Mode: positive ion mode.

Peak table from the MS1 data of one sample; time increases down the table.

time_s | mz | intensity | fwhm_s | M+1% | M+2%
341 | 316.320 | 2.6e3 | 3 | - | -
341 | 494.322 | 1.2e4 | 3 | 30 | -
341 | 218.151 | 5.1e3 | 3 | - | -
341 | 236.999 | 4.7e3 | 2 | - | -
341 | 542.320 | 4.4e3 | 3 | - | -
341 | 266.638 | 4.1e3 | 2 | 28 | -
341 | 219.896 | 3.0e3 | 3 | - | -
341 | 278.027 | 2.7e3 | 6 | - | -
341 | 711.457 | 4.0e3 | 3 | 48 | 24
342 | 790.550 | 2.6e3 | 4 | - | -
342 | 241.178 | 3.4e3 | 3 | - | -
343 | 252.269 | 1.2e4 | 3 | 20 | -
343 | 272.936 | 8.0e3 | 1 | - | -
343 | 266.284 | 6.7e3 | 3 | - | -
343 | 241.175 | 3.1e3 | 3 | - | -
343 | 284.292 | 2.1e4 | 3 | - | -
343 | 252.266 | 1.2e4 | 3 | 21 | -
343 | 282.583 | 4.7e3 | 2 | - | -
343 | 384.242 | 3.9e3 | 3 | - | -
343 | 306.297 | 3.2e3 | 2 | - | -
343 | 264.268 | 1.0e4 | 3 | - | -
344 | 125.085 | 3.6e3 | 9 | - | -
345 | 149.060 | 8.4e3 | 3 | - | -
345 | 441.208 | 3.5e3 | 3 | - | -
345 | 625.245 | 3.2e3 | 3 | 33 | -
346 | 416.338 | 1.6e4 | 3 | 25 | -
346 | 788.614 | 3.7e3 | 14 | - | -
346 | 445.339 | 2.6e3 | 4 | - | -
346 | 282.903 | 3.9e3 | 8 | - | -
346 | 410.266 | 2.8e3 | 3 | - | -
346 | 257.975 | 2.8e3 | 16 | - | -
346 | 245.615 | 3.8e3 | 2 | - | -
346 | 447.182 | 3.6e3 | 4 | - | -
347 | 242.282 | 1.6e4 | 3 | - | -
347 | 236.999 | 4.9e3 | 14 | - | -
347 | 218.151 | 4.8e3 | 22 | - | -
347 | 490.224 | 2.8e3 | 3 | - | -
347 | 790.551 | 2.8e3 | 2 | - | -
347 | 242.285 | 1.5e4 | 4 | - | -
347 | 359.236 | 3.0e3 | 11 | - | -
347 | 325.196 | 2.7e3 | 3 | - | -
347 | 278.027 | 2.6e3 | 4 | - | -
347 | 790.559 | 3.4e3 | 13 | - | -
348 | 578.277 | 6.5e3 | 3 | 33 | -
348 | 308.615 | 4.0e3 | 4 | 40 | -
348 | 516.305 | 1.0e4 | 3 | 24 | -
348 | 229.139 | 3.9e3 | 23 | - | -
348 | 258.650 | 3.2e3 | 2 | - | -
348 | 275.647 | 2.7e3 | 4 | - | -
349 | 258.278 | 1.1e4 | 2 | 17 | -
349 | 217.104 | 3.8e3 | 14 | - | -
349 | 304.301 | 1.3e4 | 3 | 26 | -
349 | 99.515 | 3.6e3 | 3 | - | -
350 | 255.193 | 2.1e4 | 3 | - | -
350 | 61.008 | 7.7e3 | 222 | - | -
350 | 503.300 | 2.8e3 | 7 | - | -
350 | 482.324 | 5.2e3 | 3 | 31 | -
350 | 858.525 | 3.6e3 | 3 | - | -
350 | 370.352 | 4.0e3 | 8 | - | -
351 | 790.550 | 2.9e3 | 5 | - | -
351 | 277.236 | 6.0e3 | 3 | - | -
351 | 322.295 | 4.2e3 | 3 | - | -
351 | 788.606 | 4.1e3 | 3 | - | -
351 | 256.299 | 5.2e3 | 4 | 22 | -
352 | 343.245 | 2.1e4 | 3 | 16 | -
352 | 511.156 | 1.7e4 | 3 | 23 | -
352 | 321.261 | 1.2e4 | 3 | - | -
352 | 527.131 | 1.1e4 | 3 | 26 | 12
352 | 325.198 | 3.7e3 | 3 | - | -
352 | 324.287 | 6.6e3 | 3 | - | -
352 | 254.285 | 2.6e3 | 3 | - | -
352 | 330.302 | 2.8e3 | 3 | - | -
353 | 258.623 | 3.1e3 | 3 | 37 | -
353 | 526.293 | 2.1e4 | 3 | 25 | 8
353 | 415.352 | 1.3e4 | 3 | 27 | -
353 | 337.273 | 1.1e4 | 3 | - | -
353 | 385.272 | 5.6e3 | 3 | 41 | -
353 | 500.269 | 3.2e3 | 3 | - | -
353 | 282.625 | 2.8e3 | 4 | - | -
353 | 355.207 | 2.7e3 | 3 | - | -
353 | 473.196 | 4.5e3 | 3 | - | -
354 | 497.195 | 9.1e3 | 3 | 22 | -
354 | 303.648 | 4.6e3 | 3 | 39 | -
354 | 782.563 | 3.0e3 | 22 | - | -
354 | 361.273 | 1.9e4 | 3 | 25 | -
354 | 279.647 | 1.9e4 | 3 | 34 | -
354 | 568.338 | 1.3e4 | 3 | 30 | 7
354 | 270.625 | 6.8e3 | 3 | - | -
354 | 524.275 | 6.3e3 | 3 | 28 | -
354 | 540.239 | 5.9e3 | 3 | 28 | -
354 | 479.187 | 4.9e3 | 2 | 26 | -
354 | 200.202 | 2.9e3 | 5 | - | -
355 | 542.320 | 8.3e3 | 3 | 29 | -
355 | 540.245 | 5.4e3 | 3 | 31 | -
355 | 370.357 | 4.3e3 | 10 | - | -
355 | 604.293 | 4.0e3 | 3 | 32 | -
355 | 545.339 | 9.4e3 | 3 | - | -
355 | 566.319 | 3.6e3 | 3 | 32 | -
356 | 291.646 | 1.0e4 | 3 | 34 | -
356 | 442.354 | 7.1e3 | 3 | 32 | -
356 | 272.936 | 6.9e3 | 3 | - | -
356 | 126.990 | 4.2e3 | 8 | - | -
356 | 165.988 | 3.9e3 | 19 | - | -
356 | 790.561 | 2.9e3 | 7 | - | -
356 | 291.196 | 2.7e3 | 4 | - | -
356 | 440.276 | 1.5e4 | 3 | 21 | -
357 | 782.559 | 3.1e3 | 3 | - | -
357 | 231.910 | 5.0e3 | 3 | - | -
357 | 126.994 | 4.3e3 | 2 | - | -
357 | 260.638 | 1.1e4 | 3 | 36 | -
358 | 184.984 | 3.4e3 | 35 | - | -
358 | 566.278 | 2.7e3 | 2 | 33 | -
358 | 99.513 | 4.0e3 | 43 | - | -
358 | 564.236 | 3.6e3 | 2 | 24 | -
358 | 521.196 | 5.3e3 | 3 | - | -
358 | 160.984 | 4.9e3 | 3 | - | -
358 | 282.625 | 4.6e3 | 3 | - | -
358 | 282.903 | 3.7e3 | 10 | - | -
359 | 266.638 | 3.3e3 | 2 | - | -
359 | 302.214 | 3.2e3 | 2 | - | -
359 | 345.623 | 3.1e3 | 3 | 48 | -
359 | 295.658 | 2.8e3 | 3 | - | -
359 | 652.289 | 4.2e3 | 2 | 42 | -
359 | 313.234 | 2.8e3 | 9 | - | -
360 | 590.324 | 1.4e4 | 2 | 28 | -
360 | 270.622 | 6.0e3 | 3 | 38 | -
360 | 484.277 | 3.0e3 | 4 | - | -
360 | 250.637 | 2.9e3 | 3 | - | -
360 | 473.197 | 2.1e4 | 3 | 20 | -
360 | 500.272 | 1.7e4 | 3 | 23 | -
360 | 516.240 | 1.3e4 | 3 | 24 | -
360 | 337.273 | 1.1e4 | 3 | 23 | -
360 | 460.283 | 9.8e3 | 4 | - | -
360 | 457.398 | 9.4e3 | 3 | 28 | -
360 | 479.186 | 8.2e3 | 3 | - | -
360 | 497.198 | 7.8e3 | 3 | 24 | -
360 | 455.187 | 6.6e3 | 4 | - | -
360 | 524.275 | 6.2e3 | 3 | 25 | -
360 | 540.237 | 5.3e3 | 3 | - | -
360 | 478.518 | 4.3e3 | 2 | - | -
360 | 236.999 | 4.1e3 | 3 | - | -
361 | 241.981 | 1.5e4 | 3 | - | -
361 | 316.053 | 1.0e4 | 2 | - | -
361 | 318.877 | 9.9e3 | 1 | - | -
361 | 319.192 | 5.6e3 | 3 | - | -
361 | 273.952 | 5.2e3 | 3 | - | -
361 | 77.038 | 5.2e3 | 2 | - | -
361 | 100.112 | 5.0e3 | 1 | - | -
361 | 603.291 | 9.5e3 | 5 | - | -
361 | 659.249 | 5.4e3 | 5 | 33 | -
361 | 518.288 | 2.7e3 | 2 | 65 | -
361 | 271.660 | 1.5e4 | 3 | 42 | -
361 | 321.624 | 1.4e4 | 3 | - | -
361 | 459.353 | 1.3e4 | 3 | - | -
361 | 621.285 | 9.2e3 | 3 | 26 | -
361 | 330.128 | 8.4e3 | 4 | - | -
361 | 520.752 | 6.0e3 | 2 | - | -
361 | 539.313 | 5.8e3 | 2 | 69 | -
361 | 313.635 | 5.8e3 | 3 | 25 | -
361 | 558.292 | 5.2e3 | 3 | 33 | -
361 | 627.292 | 4.7e3 | 3 | - | -
361 | 483.247 | 4.5e3 | 2 | - | -
361 | 177.954 | 4.2e3 | 27 | - | -
361 | 588.311 | 4.1e3 | 3 | 39 | -
361 | 283.661 | 4.0e3 | 3 | - | -
361 | 333.621 | 3.7e3 | 3 | - | -
361 | 551.310 | 3.1e3 | 3 | 93 | -
361 | 544.580 | 3.0e3 | 2 | - | -
361 | 281.642 | 2.7e3 | 2 | - | -
362 | 628.293 | 6.8e3 | 3 | - | -
362 | 643.282 | 5.7e3 | 5 | 37 | 56
362 | 322.129 | 5.4e3 | 3 | - | -
362 | 327.078 | 5.2e3 | 4 | - | -
362 | 370.352 | 4.7e3 | 20 | - | -
363 | 436.282 | 7.3e3 | 4 | - | -
363 | 528.308 | 4.2e3 | 4 | 27 | -
363 | 256.954 | 3.4e3 | 14 | - | -
363 | 472.343 | 3.4e3 | 3 | - | -
364 | 156.041 | 7.0e3 | 60 | - | -
364 | 236.999 | 4.5e3 | 8 | - | -
364 | 570.353 | 2.7e3 | 3 | - | -
364 | 369.351 | 1.5e4 | 82 | - | -
364 | 289.153 | 3.2e3 | 3 | - | -
364 | 787.603 | 3.6e3 | 30 | - | -
365 | 330.335 | 1.0e4 | 3 | 23 | -
365 | 386.325 | 8.0e3 | 3 | 24 | -
365 | 448.342 | 1.5e4 | 3 | 28 | -
366 | 239.966 | 7.4e3 | 6 | - | -
366 | 82.014 | 5.0e3 | 51 | - | -
366 | 266.247 | 2.9e3 | 4 | - | -
366 | 466.291 | 5.8e3 | 3 | 21 | -
366 | 231.907 | 5.8e3 | 3 | - | -
366 | 217.104 | 3.6e3 | 4 | - | -
366 | 412.777 | 3.4e3 | 31 | - | -
366 | 400.271 | 2.8e3 | 33 | - | -
367 | 272.933 | 6.8e3 | 12 | - | -
367 | 149.081 | 3.8e3 | 31 | - | -
367 | 235.169 | 1.3e4 | 3 | - | -
367 | 354.287 | 2.8e3 | 3 | - | -
367 | 298.346 | 2.7e3 | 3 | - | -
368 | 508.340 | 1.5e4 | 3 | 26 | -
368 | 218.151 | 3.8e3 | 11 | 21 | -
368 | 217.101 | 3.3e3 | 2 | - | -
368 | 504.310 | 6.4e3 | 3 | 28 | -
368 | 363.289 | 4.0e3 | 3 | 28 | -
368 | 273.646 | 4.0e3 | 4 | 32 | -
368 | 528.306 | 7.5e3 | 3 | 23 | 27
368 | 479.259 | 3.9e3 | 2 | - | -
368 | 234.040 | 3.2e3 | 35 | - | -
369 | 492.237 | 5.6e3 | 3 | - | -
369 | 246.623 | 1.3e4 | 3 | 22 | -
369 | 476.272 | 7.9e3 | 3 | 25 | -
369 | 570.354 | 1.5e4 | 3 | 31 | -
369 | 449.199 | 5.5e3 | 3 | 20 | -
370 | 546.353 | 8.7e3 | 3 | 27 | -
370 | 304.654 | 5.1e3 | 3 | 41 | -
370 | 606.554 | 2.8e3 | 15 | - | -
370 | 292.655 | 2.7e3 | 3 | - | -
370 | 279.233 | 1.1e4 | 3 | - | -
370 | 301.634 | 3.7e3 | 4 | - | -
370 | 309.623 | 1.0e4 | 3 | 27 | -
370 | 268.656 | 4.8e3 | 4 | - | -
370 | 336.218 | 4.1e3 | 3 | - | -
370 | 534.293 | 3.1e3 | 3 | - | -
370 | 564.313 | 3.0e3 | 3 | 36 | -
370 | 457.205 | 2.9e3 | 3 | - | -
370 | 580.290 | 1.8e4 | 3 | 27 | -
370 | 496.567 | 1.7e4 | 2 | - | -
370 | 184.072 | 1.1e4 | 1 | - | -
370 | 597.280 | 5.8e3 | 3 | 33 | -
370 | 336.222 | 4.2e3 | 2 | - | -
370 | 515.272 | 4.0e3 | 3 | 26 | -
371 | 240.099 | 5.9e3 | 4 | - | -
371 | 517.351 | 2.8e3 | 3 | 66 | -
371 | 603.296 | 2.7e3 | 3 | 47 | -
371 | 301.075 | 4.0e3 | 43 | - | -
372 | 495.338 | 4.6e3 | 3 | 62 | -
372 | 229.139 | 4.2e3 | 18 | - | -
372 | 354.283 | 2.7e3 | 16 | - | -
372 | 255.942 | 9.2e3 | 3 | - | -
372 | 272.933 | 6.5e3 | 6 | - | -
372 | 473.327 | 5.5e3 | 3 | 55 | -
372 | 928.614 | 3.0e3 | 3 | 53 | -
372 | 475.806 | 2.7e3 | 2 | 74 | -
373 | 231.907 | 4.9e3 | 7 | - | -
373 | 282.903 | 3.7e3 | 10 | - | -
373 | 332.330 | 6.9e3 | 3 | - | -
373 | 185.115 | 6.3e3 | 8 | - | -
373 | 451.317 | 5.6e3 | 3 | 49 | -
373 | 259.631 | 5.0e3 | 5 | - | -
373 | 451.312 | 5.4e3 | 3 | 51 | -
373 | 790.559 | 3.1e3 | 13 | - | -
374 | 184.002 | 9.8e3 | 5 | - | -
374 | 884.586 | 7.2e3 | 3 | 43 | -
374 | 126.990 | 4.5e3 | 19 | - | -
374 | 412.775 | 3.8e3 | 12 | - | -
374 | 502.286 | 3.5e3 | 5 | 29 | -
374 | 758.565 | 3.5e3 | 73 | 54 | -
374 | 453.789 | 3.2e3 | 3 | - | -
374 | 125.083 | 4.8e3 | 27 | - | -
374 | 845.527 | 3.8e3 | 3 | 52 | -
374 | 429.300 | 3.7e3 | 3 | 43 | -
374 | 431.774 | 2.9e3 | 2 | - | -
374 | 398.326 | 2.8e3 | 4 | - | -
374 | 840.564 | 1.7e4 | 3 | 42 | 14
374 | 845.513 | 4.1e3 | 3 | - | -
375 | 303.231 | 8.3e3 | 3 | 22 | -
375 | 413.273 | 3.1e3 | 29 | - | -
375 | 271.633 | 2.9e3 | 2 | - | -
375 | 400.269 | 2.7e3 | 4 | - | -
375 | 801.494 | 9.3e3 | 3 | 45 | -
376 | 292.654 | 1.6e4 | 3 | 36 | -
376 | 236.999 | 4.5e3 | 6 | - | -
376 | 773.445 | 3.2e3 | 3 | - | -
376 | 387.220 | 3.2e3 | 3 | 49 | -
376 | 600.351 | 4.3e3 | 4 | 27 | -
376 | 293.154 | 4.0e3 | 3 | - | -
376 | 735.486 | 3.3e3 | 3 | - | -
376 | 336.310 | 1.9e4 | 3 | 19 | -
376 | 568.337 | 1.7e4 | 2 | 28 | -
376 | 555.234 | 8.7e3 | 3 | 18 | -
376 | 151.096 | 7.5e3 | 3 | 16 | -
376 | 265.596 | 6.5e3 | 3 | 30 | -
376 | 316.231 | 4.4e3 | 3 | - | -
376 | 297.603 | 3.4e3 | 2 | - | -
377 | 255.628 | 2.1e4 | 3 | 23 | -
377 | 538.245 | 1.3e4 | 3 | 38 | -
377 | 288.600 | 7.8e3 | 3 | - | -
377 | 247.633 | 6.6e3 | 3 | - | -
377 | 691.460 | 6.2e3 | 3 | - | -
377 | 380.336 | 6.2e3 | 3 | 22 | -
377 | 329.208 | 5.4e3 | 3 | - | -
377 | 560.223 | 5.1e3 | 3 | - | -
377 | 708.760 | 4.9e3 | 2 | - | -
377 | 474.261 | 4.9e3 | 2 | - | -
377 | 729.416 | 4.8e3 | 4 | 45 | -
377 | 467.207 | 4.7e3 | 3 | - | -
377 | 375.202 | 4.7e3 | 4 | - | -
377 | 484.251 | 4.2e3 | 2 | 63 | -
377 | 165.103 | 4.2e3 | 3 | - | -
377 | 736.510 | 4.0e3 | 3 | 36 | -
377 | 622.197 | 3.8e3 | 3 | - | -
377 | 353.166 | 3.5e3 | 3 | - | -
377 | 561.145 | 3.4e3 | 3 | - | -
377 | 784.579 | 2.9e3 | 14 | - | -
377 | 577.214 | 2.8e3 | 3 | - | -
377 | 490.223 | 1.5e4 | 3 | - | -
377 | 282.277 | 1.1e4 | 4 | 22 | -
377 | 472.213 | 8.3e3 | 3 | - | -
377 | 454.792 | 7.5e3 | 2 | - | -
377 | 510.213 | 6.3e3 | 3 | 31 | 46
377 | 492.740 | 5.2e3 | 3 | - | -
377 | 692.480 | 5.0e3 | 2 | - | -
377 | 465.278 | 4.3e3 | 3 | - | -
377 | 401.286 | 3.6e3 | 4 | - | -
377 | 238.636 | 3.6e3 | 3 | - | -
377 | 725.555 | 3.1e3 | 6 | 46 | -
377 | 276.123 | 2.6e3 | 2 | - | -
377 | 945.526 | 9.7e3 | 1 | 44 | -
377 | 433.232 | 9.4e3 | 3 | 20 | -
377 | 450.357 | 9.4e3 | 3 | 30 | -
377 | 431.187 | 5.0e3 | 3 | - | -
377 | 393.239 | 3.7e3 | 3 | - | -
378 | 513.261 | 1.5e4 | 3 | 45 | -
378 | 647.434 | 1.1e4 | 4 | - | -
378 | 259.147 | 8.8e3 | 4 | - | -
378 | 505.274 | 7.5e3 | 3 | 49 | -
378 | 739.904 | 4.4e3 | 2 | 54 | -
378 | 971.587 | 2.9e3 | 2 | 67 | -
378 | 234.037 | 2.8e3 | 2 | - | -
378 | 987.570 | 1.7e4 | 2 | 46 | -
378 | 486.297 | 1.2e4 | 3 | 64 | -
378 | 502.346 | 9.4e3 | 1 | - | -
378 | 664.725 | 8.7e3 | 2 | - | -
378 | 685.391 | 6.1e3 | 3 | 42 | -
378 | 472.768 | 4.3e3 | 2 | - | -
378 | 463.762 | 4.0e3 | 3 | - | -
378 | 474.749 | 4.0e3 | 3 | 41 | -
378 | 514.261 | 3.4e3 | 2 | - | -
378 | 792.422 | 3.0e3 | 2 | - | -
378 | 482.737 | 6.6e3 | 3 | 42 | -
378 | 343.194 | 4.7e3 | 4 | 41 | -
378 | 752.941 | 4.5e3 | 3 | - | -
378 | 342.340 | 3.7e3 | 2 | - | -
378 | 260.658 | 3.5e3 | 2 | - | -
378 | 268.321 | 2.9e3 | 3 | - | -
378 | 993.117 | 2.7e3 | 2 | - | -
379 | 518.732 | 1.7e4 | 3 | - | -
379 | 498.091 | 1.1e4 | 2 | - | -
379 | 599.440 | 9.9e3 | 2 | 31 | -
379 | 258.640 | 8.3e3 | 3 | - | -
379 | 797.476 | 7.8e3 | 2 | 81 | -
379 | 618.248 | 5.6e3 | 4 | - | -
379 | 351.202 | 4.8e3 | 3 | 86 | -
379 | 665.259 | 4.6e3 | 4 | 40 | -
379 | 321.182 | 4.6e3 | 4 | - | -
379 | 342.333 | 4.0e3 | 3 | - | -
379 | 317.609 | 3.7e3 | 5 | - | -
379 | 304.607 | 3.5e3 | 4 | - | -
379 | 140.542 | 3.2e3 | 3 | - | -
379 | 788.978 | 3.2e3 | 3 | 95 | -
379 | 298.144 | 2.9e3 | 3 | - | -
379 | 290.176 | 2.8e3 | 3 | - | -
379 | 326.110 | 2.7e3 | 4 | 56 | -
379 | 280.170 | 2.1e4 | 3 | - | -
379 | 184.072 | 2.0e4 | 4 | - | -
379 | 356.530 | 1.7e4 | 3 | 52 | -
379 | 564.314 | 1.5e4 | 3 | 37 | -
379 | 267.943 | 1.5e4 | 3 | - | -
379 | 259.654 | 1.4e4 | 3 | 44 | -
379 | 620.690 | 1.3e4 | 2 | - | -
379 | 765.979 | 1.3e4 | 2 | 91 | -
379 | 524.299 | 1.2e4 | 3 | 32 | -
379 | 502.286 | 1.1e4 | 3 | 45 | -
379 | 177.957 | 1.1e4 | 4 | - | -
379 | 557.797 | 9.4e3 | 3 | 47 | -
379 | 258.643 | 9.3e3 | 2 | - | -
379 | 318.115 | 8.4e3 | 4 | - | -
379 | 318.618 | 8.4e3 | 4 | - | -
379 | 374.188 | 7.7e3 | 4 | 53 | -
379 | 502.008 | 7.3e3 | 2 | - | -
379 | 648.462 | 7.3e3 | 4 | 32 | -
379 | 602.271 | 7.2e3 | 4 | - | -
379 | 586.301 | 7.0e3 | 4 | 34 | -
379 | 565.782 | 6.3e3 | 3 | - | -
379 | 297.149 | 5.9e3 | 4 | - | -
379 | 805.464 | 5.9e3 | 2 | 90 | -
379 | 534.786 | 5.8e3 | 3 | - | -
379 | 525.297 | 5.3e3 | 3 | - | -
379 | 754.992 | 5.0e3 | 2 | 92 | -
379 | 595.267 | 4.8e3 | 5 | - | -
379 | 566.302 | 4.4e3 | 3 | - | -
379 | 515.548 | 4.1e3 | 2 | - | -
379 | 148.533 | 3.7e3 | 3 | - | -
379 | 557.290 | 3.6e3 | 3 | - | -
379 | 664.238 | 3.6e3 | 4 | - | -
379 | 268.318 | 3.5e3 | 2 | - | -
379 | 159.947 | 3.5e3 | 4 | - | -
379 | 543.275 | 3.3e3 | 3 | 66 | -
379 | 296.621 | 3.2e3 | 4 | - | -
